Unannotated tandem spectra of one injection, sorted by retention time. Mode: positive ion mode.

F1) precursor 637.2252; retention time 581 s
mz <- c(581.168, 393.035, 525.111, 336.980, 582.170, 637.222, 526.115, 147.097, 469.056, 394.037, 239.015, 583.172, 337.983, 295.070, 189.138, 470.059, 227.015, 527.115)
intensity <- c(1000, 456, 408, 403, 290, 281, 100, 95, 79, 60, 58, 54, 49, 27, 18, 17, 17, 16)

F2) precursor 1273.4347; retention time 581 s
mz <- c(637.221, 581.167, 638.223, 582.168, 639.226, 525.108, 583.172, 393.031, 640.230, 526.116)
intensity <- c(1000, 438, 365, 143, 69, 55, 26, 26, 19, 13)

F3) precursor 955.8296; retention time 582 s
mz <- c(637.219, 581.165, 638.223, 582.169, 525.109, 639.227, 393.034, 336.977, 184.048, 583.172, 321.195, 640.233, 659.199, 637.383, 319.184, 394.039, 295.067, 239.012)
intensity <- c(1000, 825, 421, 278, 131, 75, 71, 56, 50, 44, 39, 36, 30, 24, 20, 18, 18, 18)

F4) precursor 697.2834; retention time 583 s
mz <- c(659.234, 660.239, 581.195, 637.253, 525.139, 638.260, 582.201, 393.053, 393.135, 264.248, 147.105, 184.056, 661.234, 526.139, 391.134, 204.071, 413.028, 583.190)
intensity <- c(1000, 217, 138, 114, 55, 54, 48, 33, 28, 25, 24, 22, 19, 19, 18, 17, 17, 15)

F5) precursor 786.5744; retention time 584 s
mz <- c(184.068, 786.573, 185.069, 124.995, 186.070)
intensity <- c(1000, 151, 130, 44, 17)

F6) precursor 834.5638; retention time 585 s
mz <- c(184.065, 834.563, 651.508, 653.449, 146.976, 777.443, 341.294, 649.488, 654.450, 832.550, 185.068, 653.573, 778.435, 748.431, 655.455, 654.581, 650.487, 565.374)
intensity <- c(1000, 129, 127, 121, 98, 82, 81, 77, 72, 68, 60, 56, 54, 49, 45, 43, 43, 42)

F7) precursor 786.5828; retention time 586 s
mz <- c(184.070, 786.580, 185.071, 124.996, 186.072)
intensity <- c(1000, 146, 143, 42, 19)

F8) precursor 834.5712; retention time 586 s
mz <- c(184.068, 146.977, 834.573, 341.295, 651.515, 653.456, 775.504, 652.514, 654.459, 832.561, 773.485, 185.070, 653.525, 649.495, 777.450, 629.538, 776.564, 207.994)
intensity <- c(1000, 179, 150, 120, 118, 96, 88, 78, 77, 75, 65, 55, 54, 52, 52, 51, 48, 45)

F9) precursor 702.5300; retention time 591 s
mz <- c(339.282, 184.068, 340.285, 313.266, 266.277, 659.271, 364.254, 365.257, 561.516, 660.277, 280.269, 109.101, 135.116, 308.290, 438.290, 121.098, 153.124, 314.271)
intensity <- c(1000, 427, 283, 228, 127, 123, 114, 107, 102, 96, 93, 90, 77, 77, 76, 73, 72, 71)

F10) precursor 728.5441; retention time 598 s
mz <- c(339.281, 337.266, 338.271, 340.285, 392.280, 307.291, 95.083, 587.523, 361.263, 591.516, 588.548, 294.306, 149.129, 311.252, 126.104, 391.273, 308.286, 383.330)
intensity <- c(1000, 815, 298, 259, 224, 176, 171, 157, 140, 130, 129, 126, 106, 105, 102, 102, 98, 98)

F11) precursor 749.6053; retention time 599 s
mz <- c(184.070, 361.267, 392.284, 203.175, 605.529, 307.294, 362.269, 294.308, 611.526, 119.083, 105.068, 185.072, 147.115, 269.224, 573.476, 129.053, 133.098, 161.129)
intensity <- c(1000, 468, 164, 93, 81, 78, 72, 56, 54, 53, 47, 47, 37, 36, 35, 34, 32, 32)

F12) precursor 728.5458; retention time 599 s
mz <- c(339.282, 337.267, 184.068, 392.281, 340.289, 149.129, 308.288, 591.581, 338.269, 341.290, 589.463, 307.292, 337.308, 155.006, 177.159, 264.265, 390.270, 587.531)
intensity <- c(1000, 726, 465, 294, 238, 211, 198, 195, 194, 167, 145, 135, 135, 132, 125, 121, 121, 120)

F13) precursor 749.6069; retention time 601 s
mz <- c(184.069, 361.266, 392.283, 307.293, 185.073, 362.270, 605.528, 294.308, 611.525, 203.176, 269.219, 573.477, 133.097, 131.083, 121.099, 606.533, 604.527, 135.113)
intensity <- c(1000, 575, 115, 91, 84, 81, 78, 78, 61, 58, 54, 50, 39, 38, 37, 36, 33, 33)

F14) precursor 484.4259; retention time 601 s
mz <- c(484.427, 441.330, 425.350, 184.072, 341.292, 175.113, 95.049, 442.324, 183.112, 480.354, 230.004, 308.292, 418.374, 149.094, 193.083, 98.982, 216.115, 179.104)
intensity <- c(1000, 224, 181, 154, 154, 144, 141, 139, 129, 127, 108, 105, 105, 103, 103, 102, 98, 97)

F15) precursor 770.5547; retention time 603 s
mz <- c(184.069, 629.538, 630.540, 756.537, 627.521, 628.524, 341.298, 124.996, 631.545, 342.301, 121.097, 146.980, 185.074, 267.263, 363.281, 310.301, 565.547, 332.292)
intensity <- c(1000, 221, 144, 81, 71, 63, 54, 48, 41, 28, 27, 23, 19, 19, 19, 18, 17, 17)

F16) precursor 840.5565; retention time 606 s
mz <- c(184.070, 657.494, 781.483, 185.074, 840.559, 658.497, 782.491, 124.999, 654.544, 304.091, 146.980, 779.469, 838.604, 655.554, 783.496, 838.546, 653.542, 837.618)
intensity <- c(1000, 155, 130, 125, 124, 79, 48, 43, 35, 31, 28, 28, 28, 25, 25, 24, 23, 23)

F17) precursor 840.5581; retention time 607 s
mz <- c(184.070, 657.495, 781.487, 840.554, 782.487, 658.498, 185.074, 783.497, 146.981, 653.540, 659.498, 837.598, 778.588, 186.078, 506.355, 779.468, 836.588, 657.596)
intensity <- c(1000, 300, 248, 247, 151, 138, 94, 73, 69, 51, 42, 34, 31, 27, 26, 24, 24, 24)

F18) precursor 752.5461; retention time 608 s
mz <- c(361.268, 362.269, 184.070, 392.285, 203.176, 307.293, 294.311, 121.100, 269.222, 119.084, 171.113, 612.532, 393.288, 133.099, 611.529, 105.067, 330.275, 613.536)
intensity <- c(1000, 351, 305, 243, 163, 145, 112, 80, 70, 66, 62, 60, 57, 54, 53, 50, 50, 46)

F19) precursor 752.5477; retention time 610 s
mz <- c(361.268, 362.271, 392.285, 184.070, 307.293, 203.176, 294.311, 611.528, 393.288, 269.221, 133.098, 121.100, 612.530, 119.083, 107.084, 613.542, 185.129, 175.145)
intensity <- c(1000, 276, 271, 236, 123, 119, 94, 89, 69, 67, 65, 53, 49, 48, 47, 47, 45, 40)

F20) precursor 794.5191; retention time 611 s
mz <- c(184.070, 611.455, 735.446, 612.457, 185.073, 794.517, 736.449, 146.979, 613.464, 186.073, 737.455, 124.998, 757.542, 653.542, 703.462, 222.086, 702.455, 738.458)
intensity <- c(1000, 297, 171, 115, 95, 92, 78, 44, 39, 29, 24, 22, 21, 13, 11, 11, 10, 10)

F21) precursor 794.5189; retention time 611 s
mz <- c(184.070, 611.455, 735.444, 612.458, 736.450, 794.519, 185.073, 613.462, 146.979, 737.454, 186.073, 124.998, 757.543, 780.536, 653.539, 222.085, 614.472)
intensity <- c(1000, 331, 193, 117, 108, 103, 83, 64, 46, 31, 22, 19, 14, 13, 12, 12, 11)

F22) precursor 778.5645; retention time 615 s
mz <- c(184.071, 146.980, 387.287, 721.466, 361.267, 185.073, 597.483, 723.480, 388.289, 502.485, 601.513, 577.515, 389.299, 294.319, 264.270, 392.287, 121.098, 598.541)
intensity <- c(1000, 207, 189, 107, 76, 72, 70, 57, 47, 42, 40, 39, 39, 38, 37, 36, 36, 35)

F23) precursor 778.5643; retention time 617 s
mz <- c(184.071, 387.285, 146.978, 185.073, 634.512, 361.270, 723.485, 385.268, 392.289, 575.497, 597.475, 264.264, 601.516, 164.007, 107.084, 161.131, 599.492, 294.211)
intensity <- c(1000, 212, 172, 141, 97, 83, 82, 73, 64, 63, 63, 62, 60, 56, 52, 50, 50, 47)

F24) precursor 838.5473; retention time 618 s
mz <- c(184.071, 655.483, 838.551, 779.474, 146.979, 780.476, 185.073, 691.387, 656.490, 750.459, 751.467, 652.528, 781.489, 651.522, 567.396, 782.493, 657.499, 653.532)
intensity <- c(1000, 146, 117, 117, 98, 85, 81, 74, 65, 62, 60, 57, 53, 51, 44, 43, 42, 40)

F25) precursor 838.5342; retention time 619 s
mz <- c(184.068, 779.460, 146.978, 655.473, 838.532, 691.379, 750.448, 656.473, 185.071, 689.361, 835.577, 775.505, 836.596, 565.374, 653.526, 781.477, 651.514, 748.431)
intensity <- c(1000, 138, 114, 103, 90, 67, 66, 64, 60, 59, 54, 48, 46, 46, 44, 41, 41, 40)

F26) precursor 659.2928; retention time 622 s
mz <- c(659.293, 184.063, 167.082, 165.031, 354.170, 639.310, 273.966, 625.280, 171.078, 317.028, 640.316, 121.095, 144.057, 146.979, 265.255, 527.254, 224.968, 293.194)
intensity <- c(1000, 46, 24, 24, 24, 23, 21, 21, 20, 20, 20, 19, 19, 19, 19, 19, 18, 18)

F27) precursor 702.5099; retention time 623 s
mz <- c(339.274, 184.064, 313.259, 340.278, 364.246, 279.253, 280.258, 266.272, 314.260, 341.279, 121.096, 561.506, 109.095, 265.241, 95.081, 151.141, 305.273, 365.248)
intensity <- c(1000, 764, 289, 268, 156, 139, 95, 90, 87, 84, 80, 77, 74, 67, 66, 65, 55, 54)

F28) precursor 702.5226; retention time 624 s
mz <- c(339.278, 184.067, 313.264, 340.283, 279.259, 266.274, 364.250, 135.112, 265.246, 149.128, 438.278, 337.260, 191.169, 563.524, 390.265, 561.507, 185.069, 308.285)
intensity <- c(1000, 625, 271, 212, 199, 158, 140, 125, 105, 95, 64, 63, 59, 54, 54, 54, 53, 50)

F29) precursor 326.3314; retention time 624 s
mz <- c(326.332, 256.255, 285.271, 245.879, 95.080, 165.010, 268.302, 199.113, 149.134, 192.862, 215.877, 107.060, 142.123, 243.253, 168.989, 190.129, 116.097, 268.139)
intensity <- c(1000, 776, 187, 134, 124, 124, 117, 110, 109, 99, 97, 95, 95, 95, 90, 90, 87, 87)

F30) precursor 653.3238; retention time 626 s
mz <- c(653.323, 184.071, 597.267, 637.334, 264.261, 447.166, 598.268, 353.180, 245.091, 168.085, 185.118, 239.049, 367.190, 185.073, 255.073, 328.684, 366.309, 603.540)
intensity <- c(1000, 169, 143, 137, 104, 93, 93, 86, 81, 79, 75, 75, 73, 70, 67, 66, 64, 62)

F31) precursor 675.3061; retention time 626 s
mz <- c(675.307, 184.067, 313.266, 361.275, 619.244, 364.262, 204.080, 339.283, 342.303, 149.090, 165.181, 233.050, 637.307, 435.169, 524.338, 301.162, 199.093, 254.056)
intensity <- c(1000, 360, 179, 121, 117, 109, 84, 78, 76, 72, 70, 70, 70, 69, 68, 65, 63, 63)

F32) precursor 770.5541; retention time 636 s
mz <- c(184.069, 629.537, 630.541, 627.520, 341.297, 631.543, 768.565, 628.520, 146.977, 185.076, 267.262, 163.143, 709.496, 711.504, 361.264, 95.083, 175.145, 342.299)
intensity <- c(1000, 417, 208, 128, 75, 45, 45, 43, 40, 36, 34, 33, 31, 30, 26, 25, 23, 23)

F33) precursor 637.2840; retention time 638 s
mz <- c(637.284, 449.133, 581.222, 147.110, 450.133, 184.064, 239.036, 582.222, 271.194, 227.039, 215.138, 257.049, 181.018, 213.064, 451.142, 287.129, 295.103, 189.152)
intensity <- c(1000, 309, 172, 73, 72, 69, 66, 65, 63, 32, 32, 32, 30, 29, 29, 28, 25, 25)

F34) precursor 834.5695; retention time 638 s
mz <- c(184.067, 146.976, 834.571, 651.509, 775.497, 776.502, 629.528, 630.533, 832.559, 652.518, 185.070, 779.454, 655.471, 756.528, 124.995, 774.541, 341.293, 757.543)
intensity <- c(1000, 231, 187, 129, 116, 88, 62, 44, 44, 44, 41, 35, 33, 30, 27, 23, 22, 21)

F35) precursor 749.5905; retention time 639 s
mz <- c(184.067, 361.261, 185.069, 392.278, 362.264, 307.290, 203.172, 611.518, 124.996, 605.524, 186.071, 746.579, 294.306, 135.114, 747.585, 604.518, 147.112, 93.066)
intensity <- c(1000, 254, 101, 75, 47, 41, 40, 36, 31, 30, 28, 26, 21, 20, 19, 18, 17, 16)

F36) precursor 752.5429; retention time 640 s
mz <- c(361.265, 184.069, 392.285, 362.270, 294.308, 307.292, 203.174, 611.524, 135.114, 269.219, 185.072, 133.098, 363.270, 393.288, 308.294, 612.527, 613.544, 147.114)
intensity <- c(1000, 800, 261, 243, 166, 153, 147, 114, 99, 97, 93, 91, 73, 73, 71, 69, 65, 63)

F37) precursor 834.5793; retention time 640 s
mz <- c(184.069, 146.978, 834.581, 651.516, 775.506, 629.534, 652.521, 776.511, 124.998, 655.478, 756.549, 832.566, 777.513, 776.559, 773.496, 109.099, 630.535, 185.071)
intensity <- c(1000, 163, 158, 157, 110, 89, 72, 72, 48, 46, 43, 36, 35, 33, 33, 31, 30, 29)

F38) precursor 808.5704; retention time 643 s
mz <- c(184.070, 146.979, 808.570, 625.507, 749.497, 626.508, 603.525, 750.500, 604.527, 627.513, 185.074, 124.999, 751.503, 465.232, 147.982, 164.991, 605.530, 469.262)
intensity <- c(1000, 492, 338, 248, 223, 118, 115, 93, 46, 33, 31, 29, 27, 26, 19, 17, 17, 14)

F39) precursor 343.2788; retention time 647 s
mz <- c(184.069, 264.263, 124.999, 185.072, 58.991, 121.098, 95.072, 245.225, 119.079, 265.269, 258.223, 93.079, 109.096, 184.130, 104.099, 282.267, 297.204, 341.259)
intensity <- c(1000, 833, 128, 126, 100, 89, 86, 81, 78, 77, 75, 74, 72, 72, 71, 71, 71, 63)

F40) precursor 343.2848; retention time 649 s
mz <- c(184.072, 264.267, 125.000, 265.273, 185.073, 104.130, 155.024, 86.094, 183.948, 135.123, 163.009, 161.998, 217.911, 262.250, 98.984, 104.103, 125.134, 95.068)
intensity <- c(1000, 792, 257, 151, 135, 82, 67, 65, 61, 58, 58, 56, 55, 52, 50, 50, 50, 49)

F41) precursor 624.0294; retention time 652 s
mz <- c(622.027, 540.003, 477.986, 558.013, 393.968, 413.974, 455.982, 624.030, 415.970, 475.989, 331.952, 541.005, 351.958, 289.942)
intensity <- c(1000, 121, 63, 42, 37, 29, 26, 25, 24, 24, 20, 20, 15, 12)

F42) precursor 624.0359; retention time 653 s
mz <- c(622.031, 540.007, 477.991, 558.016, 393.972, 455.986, 475.995, 413.978, 331.954, 624.034, 541.010, 415.972, 269.936, 351.961, 353.957, 309.950, 457.985, 290.926)
intensity <- c(1000, 146, 53, 46, 45, 40, 38, 29, 27, 25, 22, 22, 14, 14, 12, 12, 12, 12)

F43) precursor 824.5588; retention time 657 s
mz <- c(184.069, 765.485, 824.559, 641.496, 146.977, 185.071, 642.497, 603.523, 639.480, 766.490, 822.619, 186.075, 341.299, 643.508, 763.469, 641.588, 502.316, 124.999)
intensity <- c(1000, 115, 113, 105, 68, 68, 44, 40, 37, 32, 30, 26, 26, 19, 19, 18, 17, 16)

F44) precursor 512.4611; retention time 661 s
mz <- c(512.460, 138.052, 184.070, 453.386, 144.100, 169.088, 204.052, 316.017, 441.314, 281.859, 292.085, 418.972, 155.139, 283.263, 109.101, 160.971, 224.112, 291.298)
intensity <- c(1000, 190, 180, 175, 143, 117, 110, 107, 107, 103, 101, 100, 99, 94, 91, 91, 88, 87)

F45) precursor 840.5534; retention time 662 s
mz <- c(184.069, 752.467, 753.469, 693.395, 569.407, 146.978, 657.491, 658.493, 694.401, 639.482, 185.071, 781.484, 388.176, 304.087, 570.412, 840.557, 363.097, 528.331)
intensity <- c(1000, 303, 182, 171, 150, 147, 135, 84, 83, 76, 76, 72, 61, 60, 57, 57, 51, 46)

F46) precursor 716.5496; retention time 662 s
mz <- c(264.262, 184.069, 518.482, 265.265, 252.262, 536.492, 282.273, 519.484, 698.539, 272.253, 185.069, 537.496, 506.480, 520.495, 253.265, 699.546, 538.501, 507.484)
intensity <- c(1000, 922, 282, 272, 227, 159, 157, 93, 90, 71, 69, 68, 67, 57, 45, 45, 34, 34)

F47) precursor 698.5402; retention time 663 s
mz <- c(184.068, 339.282, 264.261, 364.250, 265.269, 313.266, 279.261, 163.143, 561.507, 326.341, 662.643, 325.214, 325.992, 121.098, 663.662, 141.065, 255.238, 449.767)
intensity <- c(1000, 517, 372, 210, 162, 147, 132, 103, 103, 95, 95, 82, 78, 73, 73, 70, 70, 69)

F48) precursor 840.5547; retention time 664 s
mz <- c(184.069, 752.465, 146.978, 657.490, 569.404, 693.396, 639.486, 753.470, 840.557, 185.072, 658.494, 781.486, 528.332, 694.394, 388.174, 570.406, 763.464, 640.488)
intensity <- c(1000, 250, 175, 152, 122, 116, 104, 98, 91, 78, 77, 65, 62, 59, 57, 54, 53, 52)

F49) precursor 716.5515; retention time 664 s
mz <- c(264.263, 184.069, 518.481, 252.262, 265.265, 536.490, 282.273, 519.484, 506.480, 537.493, 520.491, 253.267, 698.540, 272.252, 538.501, 507.486, 247.237, 521.503)
intensity <- c(1000, 440, 274, 267, 216, 165, 130, 99, 91, 74, 59, 50, 47, 46, 34, 31, 27, 24)

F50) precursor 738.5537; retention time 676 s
mz <- c(184.075, 738.552, 185.076, 683.492, 735.573, 597.489, 308.335, 681.482, 138.053, 601.519, 146.983, 537.527, 556.509, 124.998, 129.055, 144.066, 600.511, 375.260)
intensity <- c(1000, 963, 158, 111, 108, 90, 69, 69, 65, 63, 60, 57, 56, 55, 53, 50, 49, 48)

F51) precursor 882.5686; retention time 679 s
mz <- c(184.073, 623.505, 222.088, 624.507, 185.075, 354.131, 313.271, 578.377, 341.122, 565.371, 438.224, 131.087, 385.268, 283.019, 522.318, 282.109, 310.178, 224.100)
intensity <- c(1000, 192, 112, 78, 74, 60, 51, 50, 46, 46, 34, 33, 31, 29, 28, 27, 26, 24)

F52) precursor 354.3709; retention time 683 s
mz <- c(354.371, 284.294, 184.072, 285.295, 124.997, 172.167, 158.156, 230.141, 98.984, 128.110, 120.081, 168.970, 284.185, 306.265, 163.057, 159.156, 100.969, 275.157)
intensity <- c(1000, 398, 144, 137, 75, 48, 47, 43, 36, 35, 33, 33, 33, 30, 29, 28, 27, 27)

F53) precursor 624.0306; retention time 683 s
mz <- c(622.028, 540.005, 477.987, 558.016, 393.969, 475.991, 455.984, 624.030, 413.975, 541.006, 331.951, 351.960, 415.970, 373.964, 457.981, 311.945, 287.946, 289.942)
intensity <- c(1000, 144, 53, 48, 37, 33, 30, 29, 26, 21, 20, 20, 20, 12, 11, 11, 10, 10)

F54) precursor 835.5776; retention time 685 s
mz <- c(184.068, 185.071, 575.488, 146.977, 651.514, 835.580, 775.501, 652.517, 832.552, 776.505, 576.488, 629.536, 124.997, 186.073, 653.525, 95.083, 577.498, 833.577)
intensity <- c(1000, 191, 156, 130, 113, 78, 77, 45, 41, 40, 39, 35, 33, 33, 28, 23, 20, 17)

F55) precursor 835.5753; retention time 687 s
mz <- c(184.068, 185.070, 575.485, 146.977, 186.072, 576.488, 651.513, 775.502, 832.553, 831.546, 835.577, 652.516, 629.531, 776.507, 833.559, 313.259, 124.996, 263.228)
intensity <- c(1000, 168, 139, 55, 55, 51, 49, 40, 39, 34, 31, 26, 21, 20, 17, 15, 15, 13)

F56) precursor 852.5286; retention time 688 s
mz <- c(184.068, 146.977, 852.529, 669.469, 793.458, 185.070, 670.471, 794.463, 576.490, 124.997, 850.646, 671.474, 647.484, 575.488, 246.085, 648.491, 651.512, 850.587)
intensity <- c(1000, 131, 130, 123, 118, 72, 62, 52, 42, 37, 37, 29, 27, 26, 23, 20, 16, 16)

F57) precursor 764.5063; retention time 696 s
mz <- c(184.069, 623.490, 624.493, 337.265, 625.500, 185.073, 577.507, 627.524, 330.272, 761.571, 123.116, 338.268, 762.580, 263.229, 582.535, 339.282, 109.099, 578.513)
intensity <- c(1000, 380, 219, 189, 115, 97, 59, 57, 56, 49, 47, 44, 43, 43, 42, 41, 38, 37)

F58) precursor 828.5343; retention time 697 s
mz <- c(184.069, 645.472, 828.534, 146.979, 769.462, 646.475, 770.463, 185.073, 337.267, 623.491, 124.998, 647.472, 624.491, 771.470, 489.230, 625.496, 502.318)
intensity <- c(1000, 170, 146, 139, 135, 107, 54, 48, 36, 36, 35, 16, 16, 13, 13, 12, 11)

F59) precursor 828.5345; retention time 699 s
mz <- c(184.069, 645.472, 146.978, 828.535, 769.462, 646.474, 770.463, 623.488, 185.074, 771.467, 647.480, 337.266, 624.490, 808.562, 338.268, 465.226, 186.073, 203.177)
intensity <- c(1000, 444, 355, 319, 252, 165, 106, 84, 55, 41, 41, 38, 27, 25, 23, 20, 19, 19)

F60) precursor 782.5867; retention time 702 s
mz <- c(184.079, 185.080, 782.585, 125.002, 186.080)
intensity <- c(1000, 119, 101, 40, 17)

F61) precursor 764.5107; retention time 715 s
mz <- c(184.070, 623.493, 624.495, 625.501, 185.073, 239.233, 313.268, 354.271, 131.082, 385.266, 627.522, 282.271, 133.098, 201.160, 159.113, 119.082, 109.098, 117.067)
intensity <- c(1000, 843, 326, 81, 65, 64, 62, 38, 36, 34, 32, 30, 26, 25, 25, 23, 23, 22)

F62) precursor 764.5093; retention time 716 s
mz <- c(184.070, 623.492, 624.495, 625.499, 185.072, 313.266, 239.232, 354.272, 385.264, 282.273, 131.083, 109.099, 159.113, 119.083, 145.098, 186.072, 762.585, 95.083)
intensity <- c(1000, 939, 381, 135, 71, 67, 57, 52, 51, 31, 30, 28, 26, 26, 25, 23, 23, 22)

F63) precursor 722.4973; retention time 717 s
mz <- c(184.069, 359.251, 361.264, 364.256, 279.261, 360.254, 185.074, 131.083, 129.050, 266.276, 581.482, 121.098, 95.083, 133.097, 135.114, 104.106, 186.072, 171.114)
intensity <- c(1000, 646, 123, 119, 113, 113, 103, 67, 65, 63, 54, 53, 51, 51, 51, 49, 48, 48)

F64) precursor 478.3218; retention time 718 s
mz <- c(184.070, 339.285, 163.111, 163.010, 441.317, 189.157, 218.925, 131.088, 270.005, 210.225, 363.285, 478.326, 283.282, 337.267, 126.983, 185.085, 128.871, 173.018)
intensity <- c(1000, 439, 217, 212, 194, 191, 189, 178, 176, 168, 168, 163, 158, 158, 152, 152, 150, 150)

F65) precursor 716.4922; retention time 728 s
mz <- c(575.479, 576.482, 577.485, 239.225, 313.263, 123.112, 263.225, 184.065, 306.267, 95.081, 337.257, 109.097, 339.276, 110.097, 282.270, 314.264, 264.230, 245.216)
intensity <- c(1000, 442, 138, 77, 75, 73, 61, 59, 56, 43, 41, 39, 38, 31, 27, 25, 23, 21)

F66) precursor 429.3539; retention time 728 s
mz <- c(165.084, 163.104, 191.099, 205.114, 429.353, 177.083, 166.086, 137.093, 149.089, 219.127, 175.104, 201.117, 135.073, 107.079, 135.109, 139.066, 401.319, 233.143)
intensity <- c(1000, 312, 267, 251, 234, 234, 223, 137, 133, 131, 122, 111, 78, 67, 63, 60, 55, 51)

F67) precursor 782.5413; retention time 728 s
mz <- c(184.069, 185.069, 782.539, 124.995, 186.070, 496.318, 166.055, 104.103, 98.980, 478.308, 526.306)
intensity <- c(1000, 473, 283, 158, 64, 28, 26, 23, 23, 11, 10)

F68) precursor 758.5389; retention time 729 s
mz <- c(184.068, 758.538, 185.068, 124.994, 186.069)
intensity <- c(1000, 152, 134, 34, 17)

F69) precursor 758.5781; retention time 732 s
mz <- c(184.078, 185.077, 758.575, 125.000, 186.078, 496.341, 104.107, 166.063, 98.984, 502.331, 478.330)
intensity <- c(1000, 458, 251, 154, 56, 32, 26, 20, 19, 11, 10)

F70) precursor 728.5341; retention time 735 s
mz <- c(184.068, 337.261, 338.269, 339.282, 307.285, 392.277, 589.530, 587.519, 185.065, 163.144, 109.102, 362.278, 294.310, 290.044, 266.286, 313.334, 162.839, 466.379)
intensity <- c(1000, 673, 183, 155, 116, 110, 91, 84, 73, 72, 68, 64, 63, 60, 53, 53, 52, 51)

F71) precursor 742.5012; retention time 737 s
mz <- c(601.489, 602.492, 603.502, 599.475, 600.477, 313.258, 605.519, 265.238, 263.222, 604.503, 306.264, 184.065, 339.272, 109.097, 135.109, 121.095, 95.080, 337.258)
intensity <- c(1000, 402, 256, 205, 115, 107, 93, 92, 75, 73, 69, 56, 56, 51, 46, 46, 39, 37)

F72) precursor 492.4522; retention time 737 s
mz <- c(236.224, 237.228, 264.255, 254.235, 224.231, 143.887, 236.274, 282.256, 255.228, 225.224, 109.093, 256.255, 97.096, 490.275, 265.247, 268.254, 282.279, 238.230)
intensity <- c(1000, 312, 288, 156, 127, 89, 85, 78, 72, 68, 67, 67, 64, 64, 61, 61, 60, 59)

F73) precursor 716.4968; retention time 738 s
mz <- c(575.482, 576.485, 184.066, 577.488, 306.267, 239.228, 263.225, 337.262, 109.096, 313.261, 123.111, 95.082, 282.267, 137.128, 578.495, 135.111, 133.095, 307.269)
intensity <- c(1000, 369, 134, 94, 89, 79, 78, 55, 55, 46, 32, 26, 24, 22, 21, 20, 19, 19)

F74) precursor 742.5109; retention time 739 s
mz <- c(601.497, 602.501, 603.506, 599.481, 265.241, 263.227, 605.527, 306.267, 600.483, 313.260, 604.510, 184.067, 337.260, 135.111, 339.275, 121.097, 95.082, 123.111)
intensity <- c(1000, 407, 195, 86, 85, 80, 77, 64, 59, 46, 45, 42, 41, 34, 34, 31, 30, 29)

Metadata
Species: Homo sapiens
Acquired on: maXis
Preparation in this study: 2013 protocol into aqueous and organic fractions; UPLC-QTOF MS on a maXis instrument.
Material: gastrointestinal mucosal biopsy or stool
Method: organic extract, maXis
Study: Human dataset
Keywords: Human, Gastrointestinal tract
Accession: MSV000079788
